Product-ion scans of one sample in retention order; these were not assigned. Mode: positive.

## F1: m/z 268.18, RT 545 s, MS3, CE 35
strong (>30%): 212.0617
medium (5-30%): 252.0641

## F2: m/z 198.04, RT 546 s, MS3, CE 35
strong (>30%): 146.9352 189.4249
medium (5-30%): 84.0032 129.9295 175.0259 175.6977
weak (<5%): 100.9767 101.9868 156.1539 179.9929

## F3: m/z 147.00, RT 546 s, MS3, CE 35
strong (>30%): 130.0869
weak (<5%): 101.1812

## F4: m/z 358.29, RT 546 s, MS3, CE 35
strong (>30%): 211.9895 230.1760 340.3947
medium (5-30%): 129.0400 187.2368 322.3178 341.3107
weak (<5%): 212.9137 296.2775 317.0182

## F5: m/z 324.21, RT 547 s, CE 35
strong (>30%): 268.1498
weak (<5%): 212.1206

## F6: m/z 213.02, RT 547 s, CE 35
strong (>30%): 166.8166
medium (5-30%): 171.8189 185.0390 194.9795 195.9850 205.1316
weak (<5%): 127.0610 181.1416 190.0293 191.0809

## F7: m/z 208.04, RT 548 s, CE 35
strong (>30%): 199.1087
medium (5-30%): 163.0598 166.9410 177.0526 185.7786 189.8455
weak (<5%): 102.0150 133.9896 147.9692 190.8832

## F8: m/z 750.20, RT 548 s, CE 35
strong (>30%): 603.6097 703.8598 732.6518

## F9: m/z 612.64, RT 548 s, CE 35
strong (>30%): 276.8377 294.1776 357.8972 539.2674 566.1506 588.9696 598.0903 600.7386 603.3043 606.0701

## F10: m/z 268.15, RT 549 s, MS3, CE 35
strong (>30%): 212.0549
medium (5-30%): 252.2413

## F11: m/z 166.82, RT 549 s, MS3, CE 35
strong (>30%): 125.7723
weak (<5%): 119.7537 122.7570 143.8778 149.0127

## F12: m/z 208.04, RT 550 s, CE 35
strong (>30%): 198.9762
medium (5-30%): 163.0561 167.0083
weak (<5%): 115.9438 136.0963 146.0922 149.0748 151.9806 163.9188 186.9719

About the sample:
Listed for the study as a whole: food metagenome, blank sample
Mass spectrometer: LTQ-FT (Thermo Fisher Scientific)
This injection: organism: food metagenome; food: Cheese (Parmesan)
Data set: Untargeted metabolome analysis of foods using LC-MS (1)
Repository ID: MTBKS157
